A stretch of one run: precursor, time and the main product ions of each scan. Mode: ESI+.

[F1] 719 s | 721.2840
1) {144.0997, 11}
2) {157.1081, 6}
3) {162.1127, 6}
4) {173.1147, 7}
5) {237.1625, 7}
6) {241.1068, 5}
7) {289.2056, 7}
8) {317.7180, 6}
9) {389.2556, 8}
10) {401.2631, 5}
11) {448.2980, 6}
12) {464.3687, 5}
13) {482.3846, 100}
14) {482.8172, 7}
15) {483.3869, 31}
16) {484.3888, 7}
17) {484.4654, 7}
18) {491.3183, 11}
19) {505.3354, 10}
20) {506.3359, 6}
21) {511.3520, 6}
22) {517.3345, 8}
23) {533.8448, 5}
24) {540.8524, 8}
25) {545.3671, 7}
26) {549.3549, 6}
27) {598.9050, 7}
28) {607.4021, 10}
29) {621.4166, 12}
30) {627.4009, 5}
31) {636.5221, 6}
32) {651.4273, 15}
33) {665.4437, 9}
34) {679.4557, 7}
35) {709.4637, 7}
36) {710.4690, 5}

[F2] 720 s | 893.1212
1) {117.0905, 6}
2) {175.1327, 5}
3) {186.1239, 7}
4) {233.1715, 4}
5) {317.1938, 4}
6) {475.3029, 4}
7) {491.3209, 4}
8) {505.3305, 4}
9) {537.3599, 4}
10) {539.2428, 100}
11) {540.2456, 40}
12) {541.2469, 8}
13) {550.3622, 4}
14) {563.3735, 4}
15) {564.3722, 4}
16) {569.3739, 5}
17) {598.4045, 4}
18) {608.4033, 5}
19) {610.2706, 6}
20) {614.2545, 4}
21) {615.2554, 10}
22) {616.2573, 6}
23) {621.4249, 4}
24) {651.4291, 5}
25) {665.4440, 9}
26) {666.4517, 4}
27) {679.4611, 5}
28) {709.4728, 6}
29) {723.4861, 6}
30) {736.4846, 5}
31) {737.5025, 7}
32) {767.5102, 6}
33) {795.5342, 5}
34) {809.5405, 4}
35) {888.5704, 5}
36) {889.5742, 10}

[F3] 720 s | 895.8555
1) {117.0910, 13}
2) {147.1020, 7}
3) {173.1209, 6}
4) {175.1325, 6}
5) {179.1155, 8}
6) {233.1730, 7}
7) {389.2439, 7}
8) {447.2901, 6}
9) {453.2951, 6}
10) {505.3303, 6}
11) {506.3338, 7}
12) {518.3397, 7}
13) {539.2427, 91}
14) {540.2429, 57}
15) {540.8591, 6}
16) {541.2509, 8}
17) {563.3788, 10}
18) {569.8710, 6}
19) {575.3816, 6}
20) {583.2302, 8}
21) {607.4042, 12}
22) {615.2591, 33}
23) {616.2625, 35}
24) {617.2621, 8}
25) {621.4195, 11}
26) {622.4142, 7}
27) {663.4361, 6}
28) {665.4393, 6}
29) {678.4546, 7}
30) {723.4777, 9}
31) {724.5018, 6}
32) {825.5450, 7}
33) {892.6041, 7}
34) {893.5574, 100}
35) {893.6790, 6}
36) {895.8641, 24}

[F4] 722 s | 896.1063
1) {115.0749, 9}
2) {117.0913, 10}
3) {143.1078, 5}
4) {147.0994, 5}
5) {157.1040, 6}
6) {157.1259, 7}
7) {175.1326, 5}
8) {233.1741, 5}
9) {447.2943, 5}
10) {491.3276, 8}
11) {505.3335, 6}
12) {539.2401, 100}
13) {540.2430, 40}
14) {540.3600, 6}
15) {541.2484, 6}
16) {546.3525, 5}
17) {549.3540, 13}
18) {563.3748, 14}
19) {569.3750, 6}
20) {576.3813, 5}
21) {615.2581, 48}
22) {616.2573, 14}
23) {621.4133, 7}
24) {665.4490, 8}
25) {679.4517, 5}
26) {723.4916, 8}
27) {767.5033, 6}
28) {781.5282, 7}
29) {839.5703, 8}
30) {883.5977, 6}
31) {893.1147, 6}
32) {893.5519, 70}
33) {893.8831, 5}
34) {894.3725, 5}
35) {894.5580, 44}
36) {896.1110, 27}

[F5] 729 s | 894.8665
1) {117.0907, 18}
2) {173.1177, 17}
3) {175.1322, 28}
4) {215.1645, 13}
5) {219.1555, 15}
6) {233.1757, 14}
7) {375.2356, 13}
8) {433.2707, 12}
9) {504.3335, 11}
10) {505.3291, 12}
11) {539.2407, 100}
12) {540.2435, 33}
13) {540.3580, 11}
14) {549.3653, 12}
15) {563.3762, 18}
16) {607.4023, 15}
17) {615.2587, 39}
18) {616.2617, 24}
19) {621.4191, 16}
20) {665.4485, 11}
21) {667.4510, 14}
22) {678.4506, 13}
23) {679.4612, 14}
24) {709.4722, 14}
25) {723.4879, 12}
26) {724.4932, 11}
27) {736.4943, 12}
28) {781.5243, 15}
29) {782.5236, 11}
30) {839.5664, 12}
31) {840.5732, 13}
32) {881.3567, 12}
33) {891.6098, 15}
34) {892.1098, 11}
35) {892.6021, 12}
36) {894.8749, 30}

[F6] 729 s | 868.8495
1) {157.1006, 1}
2) {447.2936, 1}
3) {459.2175, 2}
4) {460.2216, 1}
5) {491.3212, 2}
6) {504.3254, 1}
7) {519.2367, 2}
8) {520.2448, 2}
9) {531.2383, 1}
10) {532.2503, 2}
11) {533.2545, 32}
12) {533.3205, 1}
13) {534.2588, 11}
14) {549.3593, 1}
15) {563.3741, 1}
16) {565.2756, 1}
17) {569.3785, 1}
18) {575.2629, 2}
19) {592.2687, 41}
20) {593.2761, 100}
21) {593.3956, 2}
22) {594.2797, 30}
23) {595.2823, 3}
24) {598.3864, 1}
25) {605.4051, 2}
26) {607.4012, 2}
27) {621.4156, 2}
28) {656.4427, 1}
29) {665.4391, 2}
30) {723.4863, 1}
31) {738.5013, 1}
32) {767.5092, 1}
33) {781.5265, 2}
34) {795.5333, 1}
35) {825.5582, 1}
36) {839.5653, 1}

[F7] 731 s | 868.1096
1) {117.0892, 3}
2) {175.1306, 3}
3) {255.1537, 2}
4) {302.2120, 2}
5) {389.2509, 2}
6) {429.2722, 2}
7) {447.2878, 2}
8) {482.3090, 2}
9) {491.3142, 3}
10) {505.3319, 4}
11) {519.2434, 2}
12) {533.2532, 15}
13) {534.2540, 3}
14) {563.3583, 3}
15) {592.2658, 24}
16) {593.2744, 100}
17) {594.2773, 23}
18) {594.3597, 2}
19) {607.4092, 2}
20) {621.4097, 2}
21) {622.4171, 2}
22) {665.4391, 4}
23) {709.4681, 2}
24) {723.4833, 3}
25) {767.5040, 3}
26) {781.5308, 2}
27) {795.5412, 2}
28) {826.5562, 2}
29) {839.5776, 2}
30) {853.5918, 2}
31) {863.6171, 2}
32) {864.0720, 2}
33) {864.5873, 2}
34) {865.5024, 3}
35) {866.3633, 2}
36) {868.1092, 2}

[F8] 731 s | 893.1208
1) {101.0586, 14}
2) {115.0753, 20}
3) {117.0908, 21}
4) {161.1156, 15}
5) {173.1165, 15}
6) {175.1321, 25}
7) {183.0965, 16}
8) {186.1234, 18}
9) {291.2235, 15}
10) {539.2383, 100}
11) {540.2447, 24}
12) {592.2642, 22}
13) {608.4020, 16}
14) {610.2712, 22}
15) {615.2535, 35}
16) {616.2544, 21}
17) {621.4183, 25}
18) {679.4609, 17}
19) {709.4631, 23}
20) {723.4860, 40}
21) {737.4968, 27}
22) {765.5319, 16}
23) {781.5309, 17}
24) {795.5338, 15}
25) {811.5297, 22}
26) {839.5720, 29}
27) {840.5768, 15}
28) {853.5907, 15}
29) {883.5887, 14}
30) {884.5925, 14}
31) {888.5732, 41}
32) {889.0892, 14}
33) {889.5756, 43}
34) {890.5723, 21}
35) {890.9486, 17}
36) {891.6119, 16}

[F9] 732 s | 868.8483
1) {115.0747, 3}
2) {117.0916, 2}
3) {147.1019, 1}
4) {173.1160, 3}
5) {175.1335, 2}
6) {375.2332, 2}
7) {447.2956, 2}
8) {459.2178, 3}
9) {461.2276, 2}
10) {505.3319, 2}
11) {519.2396, 1}
12) {533.2549, 32}
13) {534.2570, 10}
14) {535.2631, 2}
15) {563.3763, 2}
16) {565.2798, 2}
17) {566.2764, 2}
18) {592.2675, 46}
19) {593.2751, 100}
20) {594.2788, 21}
21) {595.2799, 2}
22) {607.4034, 2}
23) {621.4142, 3}
24) {665.4423, 3}
25) {679.4504, 2}
26) {709.4670, 2}
27) {723.4881, 2}
28) {737.4975, 2}
29) {781.5276, 2}
30) {782.5319, 2}
31) {795.5410, 2}
32) {839.5680, 2}
33) {865.3607, 2}
34) {866.5066, 2}
35) {867.0828, 2}
36) {868.8567, 2}

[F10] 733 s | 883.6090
1) {101.0577, 19}
2) {115.0728, 18}
3) {175.1359, 27}
4) {344.2206, 19}
5) {389.2533, 22}
6) {483.3015, 22}
7) {491.3147, 26}
8) {525.3460, 25}
9) {549.2421, 25}
10) {549.3611, 20}
11) {591.2563, 91}
12) {607.3943, 35}
13) {608.2647, 51}
14) {609.2725, 100}
15) {610.2682, 20}
16) {665.4457, 24}
17) {714.9833, 22}
18) {737.5021, 31}
19) {753.4859, 20}
20) {782.5309, 22}
21) {825.5649, 19}
22) {839.5853, 29}
23) {869.5716, 32}
24) {870.0775, 22}
25) {870.5867, 30}
26) {879.8582, 20}
27) {880.1100, 30}
28) {880.6739, 21}
29) {880.8488, 23}
30) {880.9406, 31}
31) {881.0909, 24}
32) {881.2613, 19}
33) {881.3532, 22}
34) {881.6066, 51}
35) {881.8548, 23}
36) {883.6003, 35}

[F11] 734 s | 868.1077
1) {115.0776, 5}
2) {117.0933, 4}
3) {157.1035, 4}
4) {175.1318, 4}
5) {351.2263, 3}
6) {433.2735, 3}
7) {447.2915, 3}
8) {505.3289, 3}
9) {520.2432, 3}
10) {533.2535, 14}
11) {533.3582, 3}
12) {534.2592, 3}
13) {549.3560, 3}
14) {563.3799, 4}
15) {576.3840, 3}
16) {592.2672, 26}
17) {593.2750, 100}
18) {594.2790, 17}
19) {607.4041, 3}
20) {620.9013, 3}
21) {621.4130, 3}
22) {665.4368, 3}
23) {679.4608, 6}
24) {692.9714, 3}
25) {693.4478, 3}
26) {723.4799, 4}
27) {737.5087, 5}
28) {768.5153, 3}
29) {781.5262, 3}
30) {795.5399, 3}
31) {840.5716, 3}
32) {864.0914, 3}
33) {864.3186, 3}
34) {865.5095, 4}
35) {865.8427, 4}
36) {868.1182, 3}

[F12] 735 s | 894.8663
1) {101.0748, 16}
2) {117.0900, 21}
3) {143.1059, 18}
4) {175.1340, 37}
5) {208.1375, 23}
6) {389.2487, 20}
7) {431.2769, 16}
8) {447.2884, 23}
9) {476.2995, 16}
10) {482.3102, 26}
11) {505.3360, 24}
12) {533.3414, 15}
13) {539.2404, 100}
14) {540.2409, 58}
15) {541.2562, 19}
16) {549.3630, 21}
17) {563.3712, 35}
18) {598.3923, 15}
19) {607.4060, 25}
20) {615.2537, 41}
21) {621.4152, 23}
22) {649.4279, 21}
23) {651.4230, 16}
24) {665.4401, 33}
25) {679.4571, 25}
26) {709.4694, 18}
27) {723.4862, 31}
28) {737.4970, 22}
29) {767.5073, 18}
30) {781.5220, 27}
31) {795.5389, 16}
32) {825.5583, 23}
33) {890.5807, 17}
34) {891.6054, 15}
35) {892.8556, 20}
36) {894.8673, 46}

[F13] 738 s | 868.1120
1) {115.0741, 5}
2) {117.0905, 7}
3) {157.1258, 5}
4) {173.1169, 7}
5) {175.1317, 6}
6) {179.1170, 5}
7) {219.1606, 5}
8) {233.1766, 5}
9) {375.2338, 5}
10) {389.2466, 5}
11) {491.3110, 6}
12) {505.3306, 8}
13) {518.3477, 6}
14) {533.2546, 20}
15) {534.2589, 8}
16) {563.3796, 9}
17) {592.2702, 38}
18) {593.2772, 100}
19) {594.2786, 20}
20) {607.4039, 8}
21) {621.4169, 7}
22) {665.4470, 8}
23) {679.4570, 6}
24) {681.4762, 5}
25) {709.4677, 6}
26) {723.4852, 8}
27) {724.4821, 7}
28) {737.4980, 5}
29) {781.5305, 8}
30) {837.5724, 5}
31) {839.5720, 10}
32) {864.3292, 6}
33) {864.8547, 7}
34) {865.0953, 6}
35) {865.5048, 5}
36) {868.1199, 5}

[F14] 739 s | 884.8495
1) {116.0772, 13}
2) {117.0893, 12}
3) {175.1333, 14}
4) {179.1135, 14}
5) {185.1129, 11}
6) {233.1716, 11}
7) {313.1990, 11}
8) {434.2863, 11}
9) {531.2363, 11}
10) {532.2485, 13}
11) {563.3808, 16}
12) {591.2588, 82}
13) {592.2613, 41}
14) {593.2778, 11}
15) {593.3796, 11}
16) {604.4006, 17}
17) {607.4048, 13}
18) {608.2613, 29}
19) {609.2718, 100}
20) {610.2792, 19}
21) {665.4380, 13}
22) {679.4602, 14}
23) {722.4889, 11}
24) {723.4911, 19}
25) {811.5311, 14}
26) {839.5761, 12}
27) {840.5803, 13}
28) {845.5717, 11}
29) {869.5574, 12}
30) {870.5623, 18}
31) {870.8502, 11}
32) {881.1171, 13}
33) {881.6139, 26}
34) {881.8550, 13}
35) {882.1063, 16}
36) {884.8444, 25}

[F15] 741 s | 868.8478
1) {115.0740, 3}
2) {117.0894, 5}
3) {173.1171, 5}
4) {175.1317, 7}
5) {302.2073, 4}
6) {389.2516, 3}
7) {459.2205, 5}
8) {505.3366, 3}
9) {512.3333, 3}
10) {519.2278, 3}
11) {532.2379, 4}
12) {533.2534, 50}
13) {534.2579, 15}
14) {563.3749, 6}
15) {564.3791, 4}
16) {569.3758, 4}
17) {591.3895, 3}
18) {592.2676, 53}
19) {593.2749, 100}
20) {593.3737, 4}
21) {594.2781, 26}
22) {595.2808, 3}
23) {598.3876, 4}
24) {621.4163, 5}
25) {665.4452, 6}
26) {679.4636, 4}
27) {680.4641, 4}
28) {685.9418, 3}
29) {709.4678, 4}
30) {723.4808, 6}
31) {737.4967, 5}
32) {738.5040, 3}
33) {767.5142, 3}
34) {781.5226, 5}
35) {795.5400, 3}
36) {868.8462, 4}

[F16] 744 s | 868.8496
1) {117.0918, 3}
2) {161.1180, 3}
3) {175.1337, 3}
4) {244.1723, 3}
5) {373.2341, 3}
6) {389.2511, 3}
7) {447.2971, 3}
8) {475.3173, 3}
9) {505.3304, 3}
10) {533.2534, 43}
11) {534.2563, 10}
12) {550.3616, 3}
13) {563.3766, 3}
14) {576.3724, 2}
15) {576.9018, 3}
16) {591.2604, 3}
17) {592.2679, 42}
18) {592.3672, 2}
19) {593.2749, 100}
20) {593.3763, 4}
21) {594.2782, 25}
22) {595.2816, 3}
23) {598.3873, 3}
24) {598.8888, 3}
25) {607.4009, 4}
26) {621.4111, 4}
27) {649.9271, 3}
28) {665.4421, 4}
29) {679.4618, 3}
30) {709.4628, 3}
31) {723.4792, 4}
32) {767.5073, 3}
33) {781.5302, 4}
34) {782.5351, 4}
35) {825.5516, 2}
36) {853.5811, 3}

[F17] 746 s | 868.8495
1) {115.0763, 4}
2) {147.1034, 3}
3) {161.1159, 3}
4) {175.1324, 3}
5) {299.1897, 3}
6) {433.2701, 3}
7) {447.2978, 3}
8) {459.2181, 3}
9) {482.3082, 2}
10) {505.3352, 3}
11) {519.2443, 2}
12) {533.2562, 35}
13) {533.3542, 3}
14) {534.2593, 8}
15) {549.3597, 4}
16) {591.8895, 3}
17) {592.2695, 38}
18) {592.3786, 3}
19) {593.2772, 100}
20) {594.2785, 24}
21) {607.4031, 3}
22) {621.4161, 5}
23) {627.9204, 3}
24) {649.9357, 3}
25) {656.9295, 3}
26) {665.4468, 4}
27) {679.4573, 4}
28) {709.4808, 3}
29) {723.4854, 7}
30) {738.4983, 2}
31) {768.5167, 3}
32) {781.5213, 4}
33) {795.5499, 3}
34) {839.5738, 3}
35) {853.5869, 4}
36) {868.8423, 3}

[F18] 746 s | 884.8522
1) {143.1068, 9}
2) {175.1348, 9}
3) {231.1584, 8}
4) {233.1747, 11}
5) {266.1864, 10}
6) {389.2537, 7}
7) {491.3166, 8}
8) {518.3519, 12}
9) {531.2395, 9}
10) {549.2542, 8}
11) {559.2418, 8}
12) {571.7115, 8}
13) {591.2610, 77}
14) {591.3942, 10}
15) {592.2660, 23}
16) {608.2632, 24}
17) {609.2700, 100}
18) {610.2750, 34}
19) {611.2802, 9}
20) {621.4296, 8}
21) {635.4105, 8}
22) {651.4270, 10}
23) {737.5106, 8}
24) {781.5285, 10}
25) {794.5368, 8}
26) {841.3464, 8}
27) {844.8327, 10}
28) {869.5799, 10}
29) {870.3454, 12}
30) {870.5760, 10}
31) {880.6103, 11}
32) {880.9318, 9}
33) {881.1170, 8}
34) {881.5944, 16}
35) {881.8574, 18}
36) {882.1432, 10}

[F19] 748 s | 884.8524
1) {117.0908, 12}
2) {175.1353, 7}
3) {179.1200, 11}
4) {207.1348, 7}
5) {233.1761, 10}
6) {536.2328, 7}
7) {549.2454, 17}
8) {549.3633, 6}
9) {563.3697, 8}
10) {591.2604, 75}
11) {592.2646, 22}
12) {608.2614, 29}
13) {609.2708, 100}
14) {610.2759, 26}
15) {611.2753, 7}
16) {680.4644, 6}
17) {691.4658, 6}
18) {695.4385, 6}
19) {711.4713, 6}
20) {715.4894, 8}
21) {723.4825, 8}
22) {767.5123, 6}
23) {795.5601, 6}
24) {825.5602, 12}
25) {839.5668, 9}
26) {840.5706, 8}
27) {870.0909, 6}
28) {870.5907, 8}
29) {870.8519, 7}
30) {880.3525, 7}
31) {881.1037, 6}
32) {881.3518, 15}
33) {881.6033, 15}
34) {881.8626, 15}
35) {882.1127, 6}
36) {882.3271, 6}

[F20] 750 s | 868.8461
1) {117.0902, 7}
2) {143.1045, 5}
3) {175.1320, 5}
4) {357.2271, 5}
5) {389.2430, 4}
6) {433.2767, 4}
7) {455.3031, 4}
8) {491.3161, 5}
9) {511.3315, 7}
10) {520.2401, 6}
11) {531.2332, 5}
12) {533.2512, 47}
13) {534.2557, 15}
14) {562.3827, 5}
15) {569.3691, 4}
16) {592.2632, 57}
17) {593.2714, 100}
18) {594.2753, 31}
19) {598.9064, 5}
20) {607.4059, 7}
21) {621.4261, 9}
22) {622.4175, 5}
23) {627.9034, 4}
24) {651.4282, 5}
25) {665.4397, 7}
26) {678.4548, 6}
27) {679.4479, 6}
28) {680.4651, 4}
29) {723.4824, 4}
30) {737.4913, 6}
31) {753.4918, 4}
32) {781.5211, 8}
33) {825.5646, 4}
34) {840.5682, 5}
35) {852.5699, 9}
36) {866.5069, 4}

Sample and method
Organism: Cyanobacteria
Acquired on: maXis
Dataset: Cyanobacteria Plate 32 33 34
Accession: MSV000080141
